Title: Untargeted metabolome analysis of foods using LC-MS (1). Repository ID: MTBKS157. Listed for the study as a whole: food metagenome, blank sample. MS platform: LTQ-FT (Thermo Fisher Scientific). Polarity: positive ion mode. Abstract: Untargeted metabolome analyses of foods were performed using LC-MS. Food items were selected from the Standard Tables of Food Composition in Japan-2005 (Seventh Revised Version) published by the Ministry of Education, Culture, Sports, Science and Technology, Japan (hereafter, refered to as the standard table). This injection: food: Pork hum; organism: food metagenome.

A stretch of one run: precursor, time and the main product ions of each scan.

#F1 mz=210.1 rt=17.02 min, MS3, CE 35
<peaks>
109.9 , 47.5
137.9 , 11.2
164.0 , 72.9
192.0 , 100.0
</peaks>

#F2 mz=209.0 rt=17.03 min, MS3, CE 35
<peaks>
110.2 , 1.7
152.0 , 2.3
154.2 , 14.3
171.1 , 2.4
180.0 , 100.0
181.2 , 25.7
192.1 , 46.9
</peaks>

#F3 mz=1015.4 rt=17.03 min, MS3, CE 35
<peaks>
691.5 , 14.3
853.4 , 100.0
</peaks>

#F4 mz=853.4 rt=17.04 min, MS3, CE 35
<peaks>
334.8 , 13.6
347.3 , 9.5
367.3 , 9.4
460.4 , 65.9
529.5 , 18.1
593.6 , 20.1
605.1 , 7.0
691.4 , 100.0
</peaks>

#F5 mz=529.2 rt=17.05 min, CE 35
<peaks>
205.1 , 3.3
347.2 , 35.9
348.4 , 1.3
356.0 , 3.3
367.2 , 100.0
368.3 , 4.2
439.3 , 2.5
485.1 , 2.4
</peaks>

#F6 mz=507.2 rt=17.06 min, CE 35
<peaks>
147.0 , 5.7
183.2 , 16.4
344.6 , 10.2
345.2 , 16.7
367.3 , 100.0
392.2 , 9.5
395.1 , 18.9
407.0 , 6.2
417.0 , 2.6
471.1 , 17.7
</peaks>

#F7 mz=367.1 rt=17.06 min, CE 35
<peaks>
205.1 , 100.0
206.2 , 43.5
206.9 , 4.3
349.9 , 7.4
</peaks>

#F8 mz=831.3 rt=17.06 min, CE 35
<peaks>
367.3 , 100.0
381.4 , 39.1
486.8 , 19.3
487.5 , 19.3
709.3 , 98.9
713.1 , 18.3
</peaks>

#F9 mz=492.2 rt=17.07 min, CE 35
<peaks>
148.1 , 100.0
227.1 , 25.3
251.1 , 11.4
258.3 , 23.2
309.3 , 3.7
315.3 , 17.2
399.4 , 9.5
432.1 , 16.8
448.3 , 18.9
456.9 , 5.9
474.4 , 10.9
482.9 , 6.2
484.1 , 5.1
</peaks>

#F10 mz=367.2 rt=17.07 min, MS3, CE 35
<peaks>
205.0 , 100.0
</peaks>

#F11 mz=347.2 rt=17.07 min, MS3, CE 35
<peaks>
260.7 , 100.0
316.8 , 46.2
</peaks>

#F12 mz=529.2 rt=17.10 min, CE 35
<peaks>
205.1 , 3.2
347.2 , 34.2
367.3 , 100.0
368.2 , 10.1
436.0 , 1.3
519.8 , 2.5
</peaks>

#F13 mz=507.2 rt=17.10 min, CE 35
<peaks>
165.0 , 1.3
183.1 , 9.6
345.1 , 7.8
367.3 , 100.0
408.9 , 1.8
461.5 , 3.4
</peaks>

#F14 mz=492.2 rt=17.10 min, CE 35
<peaks>
129.2 , 56.0
148.0 , 100.0
214.7 , 27.7
276.8 , 70.4
395.1 , 16.4
483.1 , 45.0
</peaks>

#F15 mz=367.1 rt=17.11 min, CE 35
<peaks>
182.0 , 9.9
203.0 , 2.0
205.0 , 100.0
206.1 , 74.8
213.1 , 2.6
237.2 , 2.0
248.4 , 6.7
271.4 , 5.2
286.6 , 1.2
321.9 , 15.3
350.0 , 6.9
</peaks>

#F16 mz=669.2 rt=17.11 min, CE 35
<peaks>
345.0 , 56.2
361.2 , 25.4
529.3 , 100.0
551.5 , 38.1
571.0 , 28.5
632.9 , 39.3
651.4 , 87.8
</peaks>

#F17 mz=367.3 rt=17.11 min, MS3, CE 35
<peaks>
147.0 , 9.2
193.7 , 4.6
205.1 , 100.0
331.0 , 6.8
</peaks>

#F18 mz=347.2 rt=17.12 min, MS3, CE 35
<peaks>
101.3 , 24.4
185.1 , 100.0
</peaks>

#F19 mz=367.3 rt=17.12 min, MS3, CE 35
<peaks>
204.9 , 100.0
</peaks>

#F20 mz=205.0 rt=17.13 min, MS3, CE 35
<peaks>
69.5 , 100.0
</peaks>

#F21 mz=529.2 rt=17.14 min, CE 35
<peaks>
201.5 , 2.6
205.1 , 1.7
347.2 , 31.5
348.2 , 1.3
365.2 , 1.3
367.2 , 100.0
368.3 , 8.7
411.0 , 1.1
482.6 , 1.3
490.1 , 1.6
</peaks>

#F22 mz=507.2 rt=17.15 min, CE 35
<peaks>
151.9 , 3.4
182.9 , 12.5
228.0 , 1.5
344.5 , 5.9
345.1 , 5.3
367.2 , 100.0
389.1 , 14.1
395.4 , 2.9
409.3 , 2.1
</peaks>

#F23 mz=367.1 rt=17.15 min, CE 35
<peaks>
181.9 , 1.2
187.2 , 1.1
203.1 , 1.5
205.1 , 100.0
206.1 , 62.5
207.0 , 1.5
237.2 , 3.6
254.9 , 3.3
262.9 , 4.1
350.2 , 9.4
</peaks>

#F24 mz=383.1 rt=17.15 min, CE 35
<peaks>
202.0 , 29.7
205.0 , 24.4
226.0 , 7.1
248.1 , 10.6
261.1 , 19.9
265.1 , 12.4
337.9 , 7.7
347.0 , 56.4
364.2 , 17.6
365.3 , 100.0
</peaks>

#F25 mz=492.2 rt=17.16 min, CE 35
<peaks>
147.9 , 100.0
274.0 , 56.6
367.4 , 21.8
402.2 , 44.1
439.1 , 34.2
473.9 , 15.1
</peaks>

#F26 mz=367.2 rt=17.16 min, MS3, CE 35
<peaks>
205.1 , 100.0
356.4 , 6.1
</peaks>

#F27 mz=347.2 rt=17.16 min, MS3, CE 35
<peaks>
213.3 , 100.0
</peaks>

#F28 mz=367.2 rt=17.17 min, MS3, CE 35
<peaks>
159.7 , 72.6
205.1 , 70.5
318.0 , 100.0
</peaks>

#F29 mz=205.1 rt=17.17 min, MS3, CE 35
<peaks>
118.9 , 100.0
</peaks>

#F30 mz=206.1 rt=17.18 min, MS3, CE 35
<peaks>
54.6 , 100.0
</peaks>

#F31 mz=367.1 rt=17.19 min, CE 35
<peaks>
205.0 , 100.0
206.0 , 3.6
230.2 , 1.1
247.1 , 1.3
313.3 , 1.2
347.3 , 1.2
</peaks>

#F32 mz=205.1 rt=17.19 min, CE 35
<peaks>
71.9 , 8.1
86.1 , 6.1
127.4 , 32.9
149.1 , 100.0
169.1 , 16.2
176.9 , 35.4
184.2 , 29.6
187.0 , 77.1
188.0 , 28.1
</peaks>

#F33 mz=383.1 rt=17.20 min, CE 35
<peaks>
201.2 , 17.7
204.8 , 47.0
213.1 , 23.5
221.5 , 8.6
225.0 , 11.4
249.0 , 12.1
252.2 , 11.9
265.3 , 14.4
270.0 , 47.7
285.1 , 28.3
291.6 , 78.2
293.0 , 36.5
323.2 , 24.3
335.2 , 54.5
345.1 , 16.9
347.1 , 23.9
365.0 , 100.0
366.3 , 25.5
</peaks>

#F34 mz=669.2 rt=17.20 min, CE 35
<peaks>
314.2 , 1.6
324.1 , 8.7
325.3 , 8.6
332.3 , 3.4
473.7 , 18.7
477.2 , 5.2
483.1 , 6.9
514.5 , 12.9
518.1 , 14.8
529.4 , 100.0
540.5 , 30.7
545.5 , 9.3
551.2 , 26.7
561.5 , 11.6
571.0 , 16.5
606.9 , 3.6
651.9 , 1.4
</peaks>

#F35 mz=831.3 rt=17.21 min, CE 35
<peaks>
386.9 , 92.0
486.9 , 100.0
</peaks>

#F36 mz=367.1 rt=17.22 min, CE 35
<peaks>
205.0 , 100.0
206.1 , 1.5
349.3 , 2.1
</peaks>

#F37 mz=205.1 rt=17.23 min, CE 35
<peaks>
177.1 , 100.0
187.0 , 91.2
</peaks>

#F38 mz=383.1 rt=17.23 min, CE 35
<peaks>
183.0 , 24.3
191.3 , 31.9
201.0 , 44.1
205.1 , 71.6
225.1 , 34.5
237.1 , 27.3
252.2 , 28.0
270.1 , 60.3
284.2 , 23.3
291.1 , 28.0
291.8 , 39.0
311.2 , 38.7
321.1 , 32.7
339.2 , 45.8
346.5 , 24.3
364.3 , 100.0
365.2 , 95.0
366.1 , 19.5
</peaks>

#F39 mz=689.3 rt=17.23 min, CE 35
<peaks>
347.0 , 50.1
348.1 , 30.7
366.4 , 10.1
420.9 , 10.7
509.3 , 41.2
516.9 , 24.5
527.2 , 100.0
528.3 , 71.6
541.9 , 18.5
570.6 , 27.2
629.1 , 54.2
630.7 , 19.2
631.9 , 14.7
651.4 , 25.9
653.0 , 8.4
665.2 , 11.5
671.6 , 41.0
675.8 , 12.9
</peaks>

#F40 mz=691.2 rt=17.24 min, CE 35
<peaks>
188.3 , 1.1
205.0 , 2.3
347.3 , 13.1
348.2 , 1.6
365.2 , 1.2
367.2 , 32.2
449.4 , 1.2
469.2 , 1.1
493.0 , 1.6
509.3 , 34.0
510.3 , 7.2
529.3 , 100.0
530.2 , 12.3
593.1 , 2.5
633.0 , 1.3
672.7 , 1.2
</peaks>

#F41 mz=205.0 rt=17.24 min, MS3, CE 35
<peaks>
174.4 , 100.0
</peaks>

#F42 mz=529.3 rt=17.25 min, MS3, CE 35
<peaks>
205.1 , 5.2
228.3 , 18.6
252.2 , 3.8
275.1 , 2.2
347.2 , 20.8
367.2 , 100.0
</peaks>

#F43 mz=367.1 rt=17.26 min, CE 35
<peaks>
205.1 , 100.0
</peaks>

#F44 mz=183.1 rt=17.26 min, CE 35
<peaks>
110.9 , 2.1
128.9 , 10.8
141.9 , 1.6
146.9 , 45.4
164.9 , 100.0
</peaks>

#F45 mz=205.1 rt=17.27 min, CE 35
<peaks>
72.0 , 11.7
121.1 , 44.5
131.0 , 21.1
157.9 , 20.4
169.2 , 31.0
177.3 , 86.8
182.5 , 69.3
184.1 , 51.0
186.9 , 100.0
187.6 , 18.4
188.4 , 62.7
</peaks>

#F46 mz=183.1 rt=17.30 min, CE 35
<peaks>
69.0 , 1.4
110.9 , 1.6
129.0 , 8.4
141.8 , 1.7
147.0 , 40.6
164.9 , 100.0
</peaks>

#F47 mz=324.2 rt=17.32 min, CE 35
<peaks>
112.0 , 2.4
212.2 , 2.7
268.2 , 100.0
</peaks>

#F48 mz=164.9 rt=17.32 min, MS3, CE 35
<peaks>
110.7 , 2.1
129.0 , 20.7
146.9 , 100.0
</peaks>

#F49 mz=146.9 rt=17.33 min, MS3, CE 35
<peaks>
68.8 , 100.0
87.0 , 10.1
100.6 , 2.2
111.1 , 7.7
128.9 , 43.3
</peaks>

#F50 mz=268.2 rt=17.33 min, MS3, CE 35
<peaks>
183.9 , 3.1
212.1 , 100.0
252.1 , 7.2
</peaks>

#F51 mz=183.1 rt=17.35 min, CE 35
<peaks>
129.0 , 8.5
141.9 , 3.4
146.8 , 44.3
165.0 , 100.0
</peaks>

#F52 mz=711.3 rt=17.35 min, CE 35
<peaks>
230.9 , 2.1
365.2 , 3.7
367.2 , 100.0
369.2 , 1.6
468.1 , 3.8
529.2 , 5.0
605.0 , 1.4
609.1 , 1.3
693.3 , 5.2
695.3 , 2.0
699.9 , 2.9
</peaks>

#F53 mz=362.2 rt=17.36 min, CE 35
<peaks>
150.0 , 5.0
214.9 , 15.3
221.1 , 12.1
227.8 , 5.2
229.1 , 7.4
263.3 , 10.2
270.8 , 3.6
272.0 , 6.6
281.1 , 6.0
289.2 , 11.1
303.2 , 12.2
308.2 , 15.7
326.2 , 10.3
342.0 , 4.3
343.3 , 24.4
344.3 , 36.8
345.0 , 100.0
350.8 , 12.5
</peaks>

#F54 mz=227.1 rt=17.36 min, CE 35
<peaks>
109.9 , 5.2
114.0 , 18.0
137.9 , 8.5
156.0 , 5.7
180.0 , 10.0
181.0 , 1.5
191.9 , 2.1
198.2 , 1.1
209.1 , 35.4
210.1 , 100.0
</peaks>

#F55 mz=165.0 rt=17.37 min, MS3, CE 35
<peaks>
68.9 , 2.8
111.0 , 1.8
128.9 , 16.6
147.0 , 100.0
</peaks>

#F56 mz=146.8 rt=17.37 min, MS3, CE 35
<peaks>
69.0 , 100.0
77.1 , 15.3
103.0 , 19.4
111.0 , 8.5
128.4 , 15.2
</peaks>

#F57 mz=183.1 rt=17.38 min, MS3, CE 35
<peaks>
129.0 , 17.0
147.0 , 58.5
164.9 , 100.0
</peaks>

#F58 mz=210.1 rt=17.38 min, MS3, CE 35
<peaks>
110.0 , 20.3
137.8 , 11.1
156.2 , 2.3
164.0 , 65.9
164.6 , 1.1
192.0 , 100.0
</peaks>

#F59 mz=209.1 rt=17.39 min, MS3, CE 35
<peaks>
109.9 , 2.7
122.1 , 3.0
145.1 , 2.8
152.0 , 2.9
153.9 , 2.6
161.0 , 2.3
179.9 , 100.0
181.1 , 34.8
192.1 , 23.7
</peaks>

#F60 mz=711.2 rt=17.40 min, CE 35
<peaks>
367.3 , 100.0
369.5 , 2.2
427.8 , 1.2
</peaks>

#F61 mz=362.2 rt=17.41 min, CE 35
<peaks>
200.1 , 11.2
215.0 , 8.4
225.8 , 20.0
229.0 , 5.0
308.3 , 10.6
323.9 , 5.0
344.2 , 32.8
344.9 , 100.0
</peaks>

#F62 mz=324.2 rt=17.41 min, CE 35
<peaks>
112.0 , 1.8
212.2 , 2.3
268.2 , 100.0
</peaks>

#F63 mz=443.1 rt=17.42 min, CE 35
<peaks>
164.9 , 5.4
183.1 , 24.4
225.2 , 15.3
244.3 , 6.7
245.1 , 5.1
261.0 , 42.3
280.9 , 18.2
325.0 , 12.2
327.7 , 9.5
337.0 , 26.6
344.8 , 100.0
346.9 , 9.9
362.2 , 20.0
367.3 , 47.0
369.3 , 8.1
383.1 , 17.5
397.2 , 13.7
425.2 , 5.2
</peaks>

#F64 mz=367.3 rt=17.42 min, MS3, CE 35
<peaks>
99.0 , 6.1
205.2 , 100.0
258.8 , 3.1
</peaks>

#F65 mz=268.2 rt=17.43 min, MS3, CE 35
<peaks>
155.9 , 2.0
166.0 , 2.4
212.1 , 100.0
252.0 , 4.1
</peaks>

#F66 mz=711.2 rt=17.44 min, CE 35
<peaks>
367.1 , 100.0
367.8 , 1.9
543.8 , 1.0
549.1 , 2.1
565.4 , 1.6
595.4 , 1.2
636.4 , 2.6
682.1 , 5.1
694.2 , 1.5
</peaks>

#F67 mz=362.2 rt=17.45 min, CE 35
<peaks>
144.7 , 3.8
183.1 , 19.8
200.1 , 9.5
214.9 , 6.5
228.8 , 9.6
242.8 , 12.7
243.9 , 12.3
281.1 , 20.8
315.9 , 6.2
321.0 , 7.5
326.5 , 16.0
344.1 , 45.1
344.8 , 100.0
345.5 , 8.7
350.4 , 5.0
352.5 , 13.2
354.4 , 5.4
356.3 , 3.3
</peaks>

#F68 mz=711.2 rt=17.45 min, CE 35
<peaks>
365.3 , 31.0
367.3 , 100.0
368.2 , 75.4
532.6 , 48.5
</peaks>

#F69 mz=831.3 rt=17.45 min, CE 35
<peaks>
339.4 , 54.2
386.6 , 31.1
470.8 , 21.0
484.1 , 40.3
487.2 , 82.5
713.6 , 44.1
733.4 , 100.0
742.3 , 16.3
</peaks>

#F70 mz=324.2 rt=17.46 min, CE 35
<peaks>
112.0 , 1.1
212.2 , 2.5
268.1 , 100.0
</peaks>

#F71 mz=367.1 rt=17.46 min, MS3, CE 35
<peaks>
205.1 , 100.0
</peaks>

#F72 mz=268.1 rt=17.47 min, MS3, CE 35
<peaks>
167.2 , 1.1
212.1 , 100.0
252.1 , 4.7
</peaks>

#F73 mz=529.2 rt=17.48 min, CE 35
<peaks>
205.1 , 2.8
347.1 , 24.5
348.2 , 3.5
367.2 , 100.0
368.3 , 6.1
</peaks>

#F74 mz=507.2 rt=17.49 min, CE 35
<peaks>
164.8 , 6.8
183.0 , 23.3
286.7 , 3.7
289.4 , 5.5
325.1 , 19.6
327.0 , 3.2
328.1 , 4.4
344.9 , 18.7
345.9 , 1.6
360.4 , 6.7
367.3 , 100.0
389.2 , 13.0
419.3 , 4.7
429.7 , 1.5
455.2 , 4.0
472.4 , 1.9
</peaks>
